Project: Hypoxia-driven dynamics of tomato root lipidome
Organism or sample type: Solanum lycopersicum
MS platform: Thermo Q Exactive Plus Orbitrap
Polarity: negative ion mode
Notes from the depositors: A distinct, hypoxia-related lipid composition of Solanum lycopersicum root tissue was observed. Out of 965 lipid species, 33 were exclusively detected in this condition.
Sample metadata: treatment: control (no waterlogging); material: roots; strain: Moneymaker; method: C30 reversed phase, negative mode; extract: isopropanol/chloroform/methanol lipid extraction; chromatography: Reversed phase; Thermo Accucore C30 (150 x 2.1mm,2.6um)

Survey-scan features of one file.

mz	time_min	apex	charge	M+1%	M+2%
113.0231	3.40	7.1e4	-	-	-
100.9245	3.43	3.0e5	-	-	-
116.9237	3.43	7.1e4	-	-	-
100.9245	3.47	2.7e5	-	-	-
144.8664	3.48	9.2e4	-	-	-
115.9151	3.50	9.8e4	-	-	-
115.8799	3.50	7.7e4	-	-	-
146.9221	3.51	1.8e5	-	-	-
119.9306	3.53	5.3e4	-	-	-
115.9601	3.54	9.9e4	-	-	-
144.9793	3.54	9.4e4	-	-	-
148.9378	3.54	7.5e4	-	-	-
134.9205	3.55	1.5e5	-	-	-
130.9277	3.59	2.5e5	-	-	-
115.9151	3.59	1.0e5	-	-	-
115.9158	3.59	7.9e4	-	-	-
144.9166	3.59	1.2e5	-	-	-
115.8785	3.59	9.8e4	-	-	-
131.9143	3.61	2.9e5	-	-	-
113.0231	3.62	9.1e4	-	-	-
835.4335	3.65	7.8e4	-	-	-
144.9166	3.68	1.0e5	-	-	-
146.9221	3.69	1.9e5	-	-	-
148.9379	3.69	7.5e4	-	-	-
193.9303	3.69	6.8e4	-	-	-
115.8794	3.71	8.4e4	-	-	-
100.9245	3.75	3.0e5	-	-	-
144.8671	3.77	7.3e4	-	-	-
144.9779	3.79	8.6e4	-	-	-
115.9591	3.79	9.0e4	1	13	-
113.0229	3.79	7.6e4	-	-	-
128.9272	3.79	6.2e4	-	-	-
101.9322	3.80	3.2e5	-	-	-
422.1402	3.81	9.2e4	-	-	-
115.9149	3.81	9.0e4	-	-	-
144.8654	3.82	9.2e4	-	-	-
112.9450	3.82	5.3e4	-	-	-
115.8786	3.83	9.2e4	-	-	-
271.2279	3.86	1.8e5	1	19	-
144.9165	3.88	1.0e5	-	-	-
112.9801	3.88	5.4e4	-	-	-
115.9155	3.92	9.6e4	-	-	-
131.9143	3.97	2.9e5	-	-	-
116.9237	3.97	6.4e4	-	-	-
144.8664	3.98	8.8e4	-	-	-
117.9177	3.99	4.3e5	-	-	-
115.9606	3.99	7.1e4	-	-	-
121.0281	4.00	1.2e5	-	-	-
737.3968	4.01	1.2e5	-	-	-
134.8934	4.06	4.4e5	-	-	-
131.9144	4.06	2.9e5	-	-	-
144.9166	4.06	1.2e5	-	-	-
144.9787	4.06	9.5e4	-	-	-
115.9594	4.06	9.3e4	-	-	-
113.0229	4.06	8.9e4	-	-	-
112.9802	4.06	6.1e4	-	-	-
115.9158	4.10	8.1e4	-	-	-
112.9805	4.10	5.4e4	-	-	-
372.1245	4.11	1.8e5	1	24	-
327.1269	4.13	1.1e5	1	13	-
115.9150	4.13	1.0e5	-	-	-
134.9205	4.21	1.3e5	-	-	-
144.8660	4.21	9.6e4	-	-	-
112.9456	4.21	5.7e4	-	-	-
100.9245	4.24	3.2e5	-	-	-
128.9272	4.24	6.5e4	-	-	-
119.9236	4.24	6.4e4	-	-	-
335.9122	4.25	1.5e5	-	-	-
115.9594	4.25	9.3e4	-	-	-
144.9785	4.25	9.0e4	-	-	-
113.0230	4.25	8.0e4	-	-	-
115.9152	4.26	8.6e4	-	-	-
363.9435	4.26	5.9e4	-	-	-
114.9327	4.26	3.5e5	-	-	-
144.9163	4.26	1.1e5	-	-	-
115.8785	4.27	9.5e4	-	-	-
100.9245	4.29	3.1e5	-	-	-
115.9153	4.30	9.3e4	-	-	-
193.9304	4.30	6.8e4	-	-	-
568.3618	4.35	5.9e4	1	36	-
115.9152	4.37	9.9e4	-	-	-
112.9800	4.37	5.7e4	-	-	-
131.9143	4.37	2.9e5	-	-	-
116.9237	4.38	5.9e4	-	-	-
144.8658	4.40	9.0e4	-	-	-
115.9151	4.43	8.9e4	-	-	-
144.9773	4.43	7.3e4	-	-	-
115.9588	4.44	7.1e4	-	-	-
144.9171	4.46	1.0e5	-	-	-
115.8790	4.47	9.2e4	-	-	-
100.9245	4.48	2.9e5	-	-	-
144.9794	4.50	8.7e4	-	-	-
131.9144	4.51	2.4e5	-	-	-
113.0236	4.51	5.7e4	-	-	-
480.3096	4.52	8.2e4	1	29	-
115.8796	4.52	8.7e4	-	-	-
193.9305	4.52	5.6e4	-	-	-
115.8784	4.55	8.7e4	-	-	-
115.9151	4.57	1.0e5	-	-	-
144.8671	4.58	6.8e4	-	-	-
144.9165	4.58	1.0e5	-	-	-
115.9605	4.58	9.0e4	-	-	-
100.9245	4.59	3.6e5	-	-	-
131.9144	4.59	3.4e5	-	-	-
128.9272	4.59	6.8e4	-	-	-
101.9227	4.63	1.1e5	-	-	-
130.9277	4.64	2.6e5	-	-	-
144.9163	4.64	1.2e5	-	-	-
115.8784	4.64	1.1e5	-	-	-
144.8652	4.64	9.7e4	-	-	-
101.9323	4.65	3.9e5	-	-	-
115.9152	4.65	1.1e5	-	-	-
398.1402	4.65	8.2e4	1	28	-
112.9801	4.66	7.9e4	-	-	-
606.3776	4.66	5.3e4	1	35	-
113.0227	4.67	1.0e5	-	-	-
353.1427	4.67	6.4e4	-	-	-
130.9276	4.68	2.7e5	-	-	-
144.9778	4.68	9.0e4	-	-	-
148.9379	4.68	6.8e4	-	-	-
116.9237	4.68	6.8e4	-	-	-
779.4074	4.69	1.1e5	-	-	-
193.9306	4.69	6.0e4	-	-	-
115.9591	4.71	9.9e4	-	-	-
112.9803	4.73	8.2e4	-	-	-
158.9673	4.73	6.0e4	-	-	-
101.9323	4.76	3.9e5	-	-	-
130.9277	4.79	2.6e5	-	-	-
144.8666	4.79	8.6e4	-	-	-
113.0237	4.79	6.0e4	-	-	-
115.9405	4.80	5.4e4	-	-	-
134.9205	4.81	1.6e5	-	-	-
115.9151	4.81	1.0e5	-	-	-
116.9236	4.81	6.6e4	-	-	-
112.9803	4.82	7.4e4	-	-	-
115.8795	4.84	1.0e5	-	-	-
112.9459	4.84	9.0e4	-	-	-
101.9323	4.85	4.0e5	-	-	-
114.9327	4.85	3.9e5	-	-	-
116.9237	4.85	6.0e4	-	-	-
115.9596	4.86	1.1e5	-	-	-
144.9786	4.86	9.9e4	-	-	-
113.0229	4.87	1.2e5	-	-	-
160.9727	4.90	3.7e5	1	5	-
115.9153	4.90	1.2e5	-	-	-
349.2418	4.90	6.3e4	-	-	-
117.9237	4.91	1.2e5	-	-	-
112.9803	4.91	1.2e5	-	-	-
144.9165	4.91	1.1e5	-	-	-
135.8936	4.91	7.6e4	-	-	-
408.3347	4.91	5.3e4	-	-	-
100.9245	4.93	3.5e5	-	-	-
425.1584	4.93	1.5e5	1	17	-
112.9448	4.93	1.1e5	-	-	-
158.9084	4.93	7.9e4	-	-	-
279.2329	4.93	5.9e4	-	-	-
114.9327	4.94	3.7e5	-	-	-
159.9777	4.94	4.3e5	-	-	-
131.9143	4.94	3.2e5	-	-	-
379.1582	4.94	2.9e5	1	22	-
130.9277	4.94	2.8e5	-	-	-
112.9805	4.95	1.1e5	-	-	-
112.9462	4.95	8.8e4	-	-	-
158.9690	4.95	7.8e4	-	-	-
114.9885	4.95	7.1e4	-	-	-
158.9111	4.95	6.8e4	-	-	-
113.0232	4.96	1.2e5	-	-	-
102.9304	4.96	1.1e5	-	-	-
158.9813	4.96	8.5e4	-	-	-
538.1330	4.98	6.3e4	1	48	-
100.9245	4.99	3.0e5	-	-	-
127.0388	4.99	5.5e4	-	-	-
130.9277	5.03	2.0e5	-	-	-
144.9799	5.03	6.7e4	-	-	-
118.9314	5.04	7.3e4	-	-	-
335.9122	5.06	1.2e5	-	-	-
341.1425	5.06	6.3e4	-	-	-
101.9322	5.07	3.6e5	-	-	-
130.9277	5.07	2.4e5	-	-	-
115.9604	5.07	1.0e5	-	-	-
115.9589	5.11	7.9e4	-	-	-
100.9245	5.12	3.2e5	-	-	-
386.1402	5.12	1.0e5	1	34	-
115.9152	5.12	1.0e5	-	-	-
115.9602	5.13	1.1e5	-	-	-
144.9798	5.14	7.6e4	-	-	-
144.8671	5.14	7.3e4	-	-	-
101.9323	5.15	4.4e5	-	-	-
114.9327	5.16	4.0e5	-	-	-
131.9144	5.16	3.2e5	-	-	-
115.8794	5.16	1.0e5	-	-	-
115.9155	5.16	9.8e4	-	-	-
112.9809	5.16	6.9e4	-	-	-
130.9277	5.17	2.8e5	-	-	-
213.9101	5.17	1.9e5	-	-	-
210.9158	5.17	1.1e5	-	-	-
144.9166	5.18	1.2e5	-	-	-
115.9150	5.18	1.1e5	-	-	-
112.9804	5.18	8.1e4	-	-	-
119.9229	5.18	7.8e4	-	-	-
158.9676	5.18	6.3e4	-	-	-
117.9238	5.19	1.3e5	-	-	-
115.9592	5.19	1.1e5	-	-	-
148.9379	5.19	7.0e4	-	-	-
101.9400	5.20	2.0e5	-	-	-
144.9282	5.20	1.0e5	-	-	-
115.8783	5.20	9.0e4	-	-	-
117.9177	5.21	4.1e5	-	-	-
116.9237	5.21	6.3e4	-	-	-
193.9304	5.21	5.5e4	-	-	-
289.8465	5.26	5.6e4	-	-	-
103.0386	5.30	6.9e4	-	-	-
100.9245	5.32	2.8e5	-	-	-
213.9179	5.32	8.2e4	-	-	-
371.8857	5.33	7.8e4	-	-	-
257.9084	5.34	2.7e5	-	-	-
112.9450	5.35	5.8e4	-	-	-
115.9150	5.36	7.9e4	-	-	-
115.9151	5.40	7.5e4	-	-	-
144.9793	5.44	7.7e4	-	-	-
144.8672	5.44	5.5e4	-	-	-
115.8800	5.44	5.4e4	-	-	-
113.0232	5.45	8.4e4	-	-	-
115.9597	5.45	8.2e4	-	-	-
112.9801	5.45	5.6e4	-	-	-
115.9151	5.46	8.5e4	-	-	-
101.9323	5.48	3.1e5	-	-	-
100.9245	5.49	2.9e5	-	-	-
213.9180	5.49	8.0e4	-	-	-
293.8697	5.49	7.7e4	-	-	-
115.8786	5.50	8.1e4	-	-	-
112.9449	5.50	5.6e4	-	-	-
144.8652	5.51	7.8e4	-	-	-
144.9169	5.51	9.4e4	-	-	-
144.8663	5.57	7.2e4	-	-	-
100.9245	5.59	2.9e5	-	-	-
101.9323	5.59	3.1e5	-	-	-
115.8789	5.61	8.2e4	-	-	-
117.9177	5.62	3.7e5	-	-	-
100.9245	5.62	3.1e5	-	-	-
131.9144	5.62	2.8e5	-	-	-
130.9277	5.62	2.0e5	-	-	-
115.9152	5.62	8.7e4	-	-	-
112.9801	5.62	5.7e4	-	-	-
115.9605	5.63	8.2e4	-	-	-
144.9165	5.69	9.3e4	-	-	-
116.9237	5.69	5.5e4	-	-	-
144.9775	5.71	6.6e4	-	-	-
115.9588	5.72	7.2e4	1	14	-
115.9157	5.73	6.7e4	-	-	-
228.9054	5.73	5.4e4	-	-	-
113.0234	5.74	5.7e4	-	-	-
101.9323	5.77	3.3e5	-	-	-
144.9167	5.78	1.1e5	-	-	-
112.9802	5.78	6.8e4	-	-	-
131.9144	5.85	2.8e5	-	-	-
144.9800	5.85	6.0e4	-	-	-
100.9245	5.85	2.7e5	-	-	-
101.9227	5.85	9.0e4	-	-	-
131.9144	5.89	2.4e5	-	-	-
158.9896	5.91	6.6e4	-	-	-
117.9177	5.91	3.5e5	-	-	-
130.9277	5.91	2.4e5	-	-	-
113.0228	5.91	1.3e5	-	-	-
144.9163	5.91	8.7e4	-	-	-
144.9780	5.91	7.8e4	-	-	-
159.0400	5.93	6.5e4	-	-	-
158.9671	5.94	6.5e4	-	-	-
146.9222	5.95	1.4e5	-	-	-
158.9897	5.95	8.6e4	-	-	-
130.9277	5.95	2.0e5	-	-	-
112.9801	5.95	1.0e5	-	-	-
102.9304	5.95	7.9e4	-	-	-
115.8788	5.95	7.8e4	-	-	-
158.9679	5.96	6.3e4	-	-	-
501.3141	5.99	5.8e4	-	-	-
134.9205	6.00	1.3e5	-	-	-
117.9177	6.01	3.5e5	-	-	-
193.9307	6.01	5.6e4	-	-	-
159.0380	6.01	5.6e4	-	-	-
116.9237	6.03	5.6e4	-	-	-
112.9465	6.03	5.4e4	-	-	-
115.9588	6.06	6.4e4	-	-	-
144.9174	6.08	7.2e4	-	-	-
130.9277	6.10	2.0e5	-	-	-
112.9451	6.10	1.1e5	-	-	-
112.9800	6.13	1.3e5	-	-	-
158.9678	6.13	9.1e4	-	-	-
159.0400	6.13	7.7e4	-	-	-
112.9875	6.14	9.3e4	-	-	-
514.1330	6.15	1.5e5	1	46	-
114.9885	6.15	9.4e4	-	-	-
255.2328	6.15	6.1e4	-	-	-
248.9602	6.16	1.4e5	-	-	-
180.9723	6.16	7.5e4	-	-	-
301.2385	6.16	6.8e4	-	-	-
398.1613	6.16	6.1e4	-	-	-
112.9804	6.17	1.3e5	-	-	-
146.9222	6.18	1.6e5	-	-	-
113.0219	6.18	9.0e4	-	-	-
112.9458	6.18	1.2e5	-	-	-
158.9110	6.18	6.1e4	-	-	-
113.0230	6.22	1.3e5	-	-	-
115.9150	6.25	8.8e4	-	-	-
117.9177	6.26	3.5e5	-	-	-
130.9277	6.26	2.0e5	-	-	-
121.0281	6.26	1.3e5	-	-	-
115.9596	6.26	8.1e4	1	15	-
144.9785	6.26	7.7e4	-	-	-
118.9229	6.26	4.4e5	-	-	-
144.9165	6.26	8.0e4	-	-	-
131.9144	6.27	2.7e5	-	-	-
115.9151	6.30	7.6e4	-	-	-
134.9205	6.32	1.2e5	-	-	-
134.8934	6.33	4.2e5	-	-	-
100.9245	6.34	2.6e5	-	-	-
144.9166	6.35	8.9e4	-	-	-
112.9455	6.37	8.2e4	-	-	-
115.8792	6.37	7.8e4	-	-	-
540.1489	6.41	8.7e4	-	-	-
115.9151	6.41	7.6e4	-	-	-
381.1739	6.42	3.1e5	1	18	4
113.0228	6.42	1.1e5	-	-	-
144.9170	6.42	8.3e4	-	-	-
112.9803	6.43	9.4e4	-	-	-
146.9222	6.46	1.2e5	-	-	-
100.9245	6.47	2.6e5	-	-	-
113.0232	6.49	1.1e5	-	-	-
112.9804	6.49	8.7e4	-	-	-
115.9149	6.51	9.1e4	-	-	-
144.9164	6.51	8.8e4	-	-	-
115.8797	6.53	7.1e4	-	-	-
115.9153	6.55	7.5e4	-	-	-
130.9276	6.56	1.9e5	-	-	-
213.9179	6.56	6.4e4	-	-	-
499.3641	6.61	2.0e5	1	38	-
176.9123	6.61	9.2e4	-	-	-
144.9169	6.62	8.2e4	-	-	-
335.9122	6.62	8.1e4	1	30	-
179.8914	6.62	6.4e4	-	-	-
115.9150	6.64	8.0e4	-	-	-
144.9782	6.64	7.7e4	-	-	-
173.9253	6.64	2.0e5	-	-	-
508.3406	6.64	2.0e5	1	30	-
113.0229	6.64	1.0e5	-	-	-
115.9595	6.64	8.9e4	-	-	-
116.9236	6.66	6.0e4	-	-	-
117.9177	6.67	3.7e5	-	-	-
115.9150	6.67	8.6e4	-	-	-
257.9085	6.68	2.3e5	-	-	-
112.9802	6.68	8.2e4	-	-	-
244.8485	6.68	7.8e4	-	-	-
144.8657	6.71	7.9e4	-	-	-
100.9245	6.72	3.0e5	-	-	-
115.8791	6.73	8.9e4	-	-	-
112.9803	6.74	9.1e4	-	-	-
119.9230	6.74	6.7e4	-	-	-
117.9177	6.75	4.2e5	-	-	-
101.9323	6.75	3.5e5	-	-	-
114.9327	6.75	3.1e5	1	3	-
130.9277	6.75	2.5e5	-	-	-
117.9237	6.75	1.2e5	-	-	-
101.9227	6.75	8.7e4	-	-	-
118.9314	6.75	6.4e4	-	-	-
115.9607	6.78	5.5e4	-	-	-
144.9800	6.78	5.4e4	-	-	-
101.9323	6.80	3.1e5	-	-	-
134.9205	6.80	1.4e5	-	-	-
115.9150	6.80	8.5e4	-	-	-
113.0229	6.82	1.2e5	-	-	-
115.9592	6.82	8.0e4	-	-	-
144.9780	6.82	7.0e4	-	-	-
117.9177	6.85	3.7e5	-	-	-
144.9163	6.85	9.8e4	-	-	-
158.9674	6.85	5.7e4	-	-	-
115.9150	6.85	9.2e4	-	-	-
100.9245	6.86	2.9e5	-	-	-
158.9897	6.86	6.8e4	-	-	-
100.9245	6.92	2.8e5	-	-	-
144.8659	6.93	7.3e4	-	-	-
131.9144	6.94	2.8e5	-	-	-
112.9452	6.94	1.1e5	-	-	-
465.3043	6.95	8.5e4	-	-	-
856.5346	6.95	8.4e4	-	-	-
414.1716	6.95	8.1e4	1	29	-
369.1737	6.95	6.1e4	-	-	-
158.9679	6.96	6.2e4	-	-	-
115.8789	6.97	8.6e4	-	-	-
100.9245	6.98	3.3e5	-	-	-
112.9801	6.98	1.2e5	-	-	-
115.9152	6.98	8.7e4	-	-	-
158.9813	6.98	5.6e4	-	-	-
102.9305	7.01	1.0e5	-	-	-
144.9785	7.01	7.5e4	-	-	-
113.0230	7.01	1.3e5	-	-	-
115.9596	7.01	8.4e4	-	-	-
128.9272	7.01	6.1e4	-	-	-
112.9802	7.03	8.6e4	-	-	-
117.9238	7.07	1.1e5	-	-	-
121.0281	7.09	1.3e5	-	-	-
